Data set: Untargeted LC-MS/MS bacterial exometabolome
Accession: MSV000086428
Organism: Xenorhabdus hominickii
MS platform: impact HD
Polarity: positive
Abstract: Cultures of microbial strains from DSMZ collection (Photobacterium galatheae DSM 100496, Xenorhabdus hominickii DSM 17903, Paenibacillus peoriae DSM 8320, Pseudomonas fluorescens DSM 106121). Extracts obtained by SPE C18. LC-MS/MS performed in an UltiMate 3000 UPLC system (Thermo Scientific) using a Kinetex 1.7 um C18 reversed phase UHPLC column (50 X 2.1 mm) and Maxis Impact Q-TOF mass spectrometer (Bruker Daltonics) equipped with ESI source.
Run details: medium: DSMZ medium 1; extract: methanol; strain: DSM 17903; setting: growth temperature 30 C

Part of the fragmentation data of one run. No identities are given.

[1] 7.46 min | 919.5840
919.5838 100
186.9628 3
576.4976 3
773.5399 3
863.5179 3
786.5374 2
751.5588 2
917.6289 2
772.5305 2
254.9607 2
750.5557 2
104.9504 1
577.5008 1
917.4997 1

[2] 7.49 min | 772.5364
772.5371 100
600.5353 8
576.4938 7
687.4395 5
601.5328 3
754.5369 3
160.9489 2
577.4940 2
602.5089 2
755.5471 2
686.4478 2
548.4623 2
590.5173 1
578.5563 1
685.4277 1
769.6200 1
550.4737 1
184.8567 1

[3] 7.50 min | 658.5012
576.4944 100
577.5001 34
598.4749 14
578.5005 13
519.2534 7
372.2720 6
104.9481 6
602.5115 5
184.8573 5
574.4811 4
655.5743 4
340.2445 4
197.0487 4
566.4438 3
587.5424 3
599.4753 3
656.5786 3
373.2737 3

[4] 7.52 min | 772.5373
772.5382 100
687.4414 8
576.4947 5
600.5288 4
590.5117 4
574.4823 3
548.4643 3
591.5073 3
686.4359 3
754.5322 3
685.4382 3
519.2516 3
184.8603 2
123.0046 2
601.5314 2
688.4474 2
104.9480 2
755.5216 2

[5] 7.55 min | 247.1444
124.0468 100
148.0506 23
184.8587 12
83.0124 11
165.0807 8
125.0533 7
80.8976 6
107.0173 5

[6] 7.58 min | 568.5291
550.5154 100
324.3099 80
306.2990 60
551.5212 48
244.2041 26
325.3144 20
307.3020 16
532.5098 13
552.5231 7
566.6210 7
565.6066 7
282.2612 7
533.5049 6
310.2940 6
294.2975 6
342.3228 6
97.0556 5
568.5316 4

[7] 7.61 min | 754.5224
590.5113 100
591.5172 30
751.5633 12
186.9669 8
592.5160 4
612.4951 4
104.9492 4
752.5513 4
575.5139 3
654.4294 3
666.4240 2
574.4844 2

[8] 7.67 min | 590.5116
587.5489 100
590.5118 60
588.5516 51
587.4661 12
588.4659 7
519.2583 3

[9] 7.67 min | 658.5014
590.5115 100
591.5151 46
460.2854 10
655.4350 9
592.5181 9
656.4334 7
445.2608 5
655.5698 5

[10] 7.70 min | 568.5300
550.5166 100
324.3110 94
306.2994 65
551.5223 51
325.3152 23
244.2046 19
322.2963 17
282.2635 16
307.3022 13
566.6213 11
532.5027 11
552.5253 11
81.0196 10
245.2148 9
311.2989 9
340.3107 8
137.0198 8
109.0566 7

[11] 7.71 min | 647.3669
647.3669 100
590.5127 24
591.5135 6
80.8996 3
588.4985 3
587.5461 3
645.5366 2
645.3564 2
645.4921 2
123.0047 1
132.9486 1
337.0974 1
590.4330 1
589.5154 1
644.6037 1
644.5215 1
295.1279 1
197.0503 1

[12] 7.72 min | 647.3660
647.3655 100
590.5128 16
591.5128 5
80.8970 3
588.4936 2
645.5453 2
587.5556 1
578.5021 1
645.3663 1
123.0042 1
645.4963 1
564.4973 1
82.8963 1
337.0911 1
235.1073 1
184.8612 1
644.6129 1
515.2503 1

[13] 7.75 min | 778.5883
778.5851 100
616.5273 38
590.5098 27
602.5505 24
617.5339 18
776.5790 16
591.5142 13
519.2510 8
116.1040 7
176.0282 6
104.9486 6
588.5609 5
604.5527 5
365.1390 5
692.4629 5
615.5085 5
775.5039 5
399.1940 4

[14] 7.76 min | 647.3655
647.3658 100
590.5146 10
80.8981 3
591.5169 3
587.5471 2
123.0028 1
645.5498 1
608.4237 1
337.0896 1
578.5048 1
181.0530 1
183.0321 1
644.5312 1
561.4954 1
592.5154 1
645.4869 1
585.5132 1
181.0154 1

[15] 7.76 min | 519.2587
519.2587 100
517.3805 3
123.0801 2
517.4646 2
160.9855 2
104.9469 1
349.1860 1
195.0678 1
517.2595 1
445.3712 1
516.2916 1
184.8594 1
444.3717 1
445.3303 1
107.9216 1
139.0372 1
295.1071 1
351.1281 1

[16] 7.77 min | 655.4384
655.4329 100
590.5090 73
460.2869 67
461.2939 25
445.2645 21
591.5146 14
446.2676 12
519.2574 7
462.2932 5
587.5441 4
551.3252 4
223.0676 4
578.5145 4
495.2654 4
592.5257 4
393.2133 3
146.9633 3
353.1853 3

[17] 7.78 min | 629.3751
629.3740 100
560.4996 17
627.5267 10
561.5016 9
329.1474 8
197.0520 8
184.8583 7
335.1676 7
313.1426 7
176.0356 7
195.0722 6
291.1350 5
540.4295 5
419.1807 5
132.9504 4
626.2911 4
237.0847 4
405.2785 4

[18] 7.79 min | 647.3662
647.3654 100
590.5146 37
591.5153 13
608.4247 11
80.8983 7
578.5125 3
645.5412 3
337.0937 3
645.4863 3
592.5154 2
587.5439 2
123.0003 2
311.1338 2
176.0339 2
82.8967 2
365.1783 2
265.0836 2
645.4116 2

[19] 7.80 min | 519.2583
519.2609 100
517.3498 4
517.3727 4
123.0019 3
221.0872 2
104.9479 2
517.4694 2
179.0410 2
263.1469 2
251.1124 2
162.0242 2
175.0029 2
160.9843 2
176.0307 1
181.0645 1
277.1237 1
193.0532 1
195.0695 1

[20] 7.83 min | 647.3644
647.3645 100
590.5120 26
608.4252 22
591.5155 8
609.4258 6
80.8975 5
645.4855 3
645.5422 3
337.0874 3
588.5055 3
588.5508 2
610.4366 2
341.1414 2
363.2384 2
587.5514 2
585.5154 2
221.0858 2
193.0551 2

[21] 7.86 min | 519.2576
519.2576 100
104.9482 4
184.8555 2
517.2476 2
123.0745 2
255.0942 2
175.0002 2
517.3773 2
181.0550 2
517.4341 2
123.0040 2
517.3451 2
435.2213 2
459.3349 2
186.9647 1
197.0495 1
357.1284 1
365.1815 1

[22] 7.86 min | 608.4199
608.4206 100
104.9466 3
184.8589 2
181.0535 2
175.0029 2
209.0595 2
176.0343 2
606.6888 1
606.4338 1
186.9645 1
363.2369 1
299.2903 1
267.0967 1
251.1045 1
605.5386 1
121.0258 1
244.9311 1
522.2615 1

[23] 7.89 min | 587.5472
587.5477 100
519.2675 4
585.4396 3
474.3091 3
530.3766 2
585.5292 2
184.8597 2
123.0016 2
104.9483 2
520.2637 1
186.9672 1
329.1432 1
529.4213 1
318.9039 1
162.9152 1
337.0907 1
132.9452 1
163.0396 1

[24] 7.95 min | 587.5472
587.5467 100
585.4445 7
519.2571 4
175.0023 2
585.5297 2
585.3866 1
253.0830 1
190.9940 1
565.9105 1
184.8551 1
255.0956 1
104.9503 1
197.0488 1
475.3072 1
329.1421 1
296.1363 1
327.1679 1
520.2637 1

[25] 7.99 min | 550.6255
550.6263 100
298.3261 2
179.0332 2
184.8589 1
489.3106 1
548.3110 1
337.0901 1
296.3147 1
261.1693 1
346.1417 1
470.3118 1
175.0125 1
469.2356 1
121.0247 1
160.9849 1
293.1612 1
293.1154 1
193.0540 1

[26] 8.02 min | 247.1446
124.0474 100
125.0507 14
166.9741 13
148.0534 12
165.0804 10
107.0204 7
149.0558 6
184.8603 6
82.8937 5

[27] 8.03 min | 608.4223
608.4187 100
104.9486 17
132.9492 11
282.2644 11
585.5265 11
605.4092 9
586.5451 7
565.9132 7
606.3738 7
193.0569 6
184.8602 6
606.4255 6
295.1322 6
323.1357 6
209.0509 6
606.4589 6
175.0043 6
176.0361 6

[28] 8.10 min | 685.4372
685.4367 100
519.2554 1

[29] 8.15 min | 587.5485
587.5456 100
585.4465 17
519.2592 7
104.9472 3
186.9649 2
197.0526 2
565.9113 2
175.0013 2
160.9833 1
585.5303 1
176.0288 1
203.0020 1
176.9839 1
267.0983 1
353.1668 1
307.1368 1
277.0454 1
520.2614 1

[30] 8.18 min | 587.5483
587.5491 100
585.4493 13
519.2618 5
585.5273 4
186.9665 2
530.3887 2
520.2595 2
209.0499 2
239.1042 2
273.0909 2
181.0544 2
193.0532 1
547.8973 1
565.9299 1
205.0220 1
327.1238 1
318.8949 1
137.0179 1

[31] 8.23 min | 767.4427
685.4374 100
686.4430 47
687.4478 12
102.0832 8
104.9481 2
519.2559 2
688.4483 2

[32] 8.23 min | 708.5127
607.3911 100
663.4559 71
551.3253 69
495.2592 68
608.3956 47
552.3280 35
664.4590 32
665.4706 12
496.2579 11
609.3979 11
439.1967 9
553.3321 8
497.2607 6
705.4102 5
323.1331 4
608.4585 4
317.1883 4
705.5507 4

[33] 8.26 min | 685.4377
685.4379 100

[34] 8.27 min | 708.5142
607.3904 100
551.3262 87
663.4555 83
495.2612 68
608.3919 35
552.3298 34
664.4595 32
496.2649 19
609.3929 12
439.1932 10
553.3323 9
665.4598 8
497.2654 5
705.4257 4
440.1977 4
175.0031 2
572.5048 2

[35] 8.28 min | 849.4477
685.4380 100
686.4412 45
687.4455 13
186.9649 6
104.9494 5

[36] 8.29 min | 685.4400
685.4396 100

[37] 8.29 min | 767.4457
685.4401 100
686.4424 44
687.4454 10
102.0838 7

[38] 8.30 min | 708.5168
551.3271 100
607.3940 99
663.4592 87
495.2629 79
608.3962 49
664.4633 48
552.3308 40
496.2658 26
439.1967 12
665.4678 11
609.3989 9
553.3347 7
440.2000 3
497.2597 2

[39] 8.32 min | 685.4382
685.4383 100

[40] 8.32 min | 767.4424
685.4384 100
686.4408 48
687.4451 10
102.0831 7

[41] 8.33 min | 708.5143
607.3914 100
551.3251 97
663.4568 77
495.2616 62
608.3959 46
664.4584 36
552.3297 35
496.2651 21
609.3965 8
439.1942 8
665.4582 8
553.3325 5
497.2649 4
440.1957 4
610.3929 2

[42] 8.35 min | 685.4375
685.4380 100

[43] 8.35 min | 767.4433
685.4380 100
686.4418 45
687.4455 10
102.0834 5

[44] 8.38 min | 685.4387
685.4388 100

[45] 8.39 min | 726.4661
685.4388 100
686.4421 49
687.4455 11

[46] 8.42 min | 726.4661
685.4390 100
686.4426 49
687.4463 11

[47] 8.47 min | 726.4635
685.4366 100
686.4401 49
687.4436 11

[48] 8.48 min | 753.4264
685.4364 100
686.4404 58
88.0644 14
687.4448 9
751.5446 3
551.3270 3
607.3906 3
519.2537 2
703.4466 2
688.4528 2
750.5494 2

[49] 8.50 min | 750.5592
685.4367 100
686.4406 29
88.0639 18
687.4454 8
750.5494 4
86.0486 4
551.3219 4
84.0326 2

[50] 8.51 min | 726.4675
685.4377 100
686.4416 49
687.4435 11

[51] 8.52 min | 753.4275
685.4371 100
686.4399 49
88.0632 11
687.4366 10
663.4579 5
90.0424 3
551.3318 3
607.3926 3
175.0055 3
688.4553 2
751.5587 2

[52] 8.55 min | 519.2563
519.2570 100
517.3484 4
123.0050 4
176.0361 3
209.0501 3
186.9651 3
444.3737 2
277.1281 2
179.0379 2
123.0771 2
446.3234 2
255.1105 2
337.0868 2
517.2653 2

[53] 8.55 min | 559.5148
559.5154 100
519.2598 3
557.4791 3
137.0180 2
557.3257 2
123.0770 2
104.9438 2
557.3969 2
475.3365 2
557.2878 2
375.3191 1
162.0156 1
307.1022 1

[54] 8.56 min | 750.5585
685.4392 100
686.4397 30
88.0646 21
687.4473 6
86.0484 6
750.5559 4
90.0449 4
84.0319 4
607.3923 3
551.3271 2
608.3947 2

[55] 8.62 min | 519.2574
519.2563 100
517.3784 5
123.0759 3
132.9502 3
209.0495 3
123.0026 3
107.9241 2
437.1833 2
183.0280 2
193.0571 2
517.2621 2
162.0114 2
461.2440 2
307.1326 2
349.2635 2
517.3115 2
461.3261 1
405.1835 1

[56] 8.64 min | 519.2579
519.2585 100
517.3743 5
104.9472 5
517.4706 4
517.2886 3
251.1061 3
123.0760 3
197.0496 2
175.0022 2
345.2201 2
102.9667 2
267.0992 2
265.1173 2
444.3729 2
193.0519 2
176.9828 2
64.9217 2
123.0068 2

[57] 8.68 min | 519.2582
519.2576 100
517.3712 5
175.0050 4
197.0521 3
181.0530 3
123.0013 3
517.2573 3
255.1080 2
179.0375 2
353.1763 2
277.1233 2
123.0807 1
517.2198 1
267.1021 1
377.2168 1
357.1337 1
121.0226 1

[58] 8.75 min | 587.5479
587.5500 100
585.5338 13
585.4340 4
519.2680 4
585.3011 4
329.1402 3
547.9025 3
565.9076 3
585.3788 3
520.2643 3
186.9677 3
210.0593 3
197.0466 2
585.4838 2
566.9211 2
269.1179 2
431.2372 2
585.2354 2

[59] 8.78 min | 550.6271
550.6254 100
123.0003 3
298.3319 2
181.0511 2
193.0587 2
491.2604 1
247.0324 1
162.0166 1
547.3507 1
104.9475 1
209.0506 1
165.0579 1
177.0570 1
237.0918 1
403.1905 1
319.2071 1
548.6047 1
211.0627 1

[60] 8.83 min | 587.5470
587.5489 100
585.5348 13
519.2521 6
181.0527 4
175.0038 4
585.4617 4
579.9283 4
176.0342 3
365.1794 3
323.1348 3
565.9136 3
211.0697 3
580.9349 3
520.2517 3
318.9052 3
329.1421 3
347.2227 3
584.3850 3
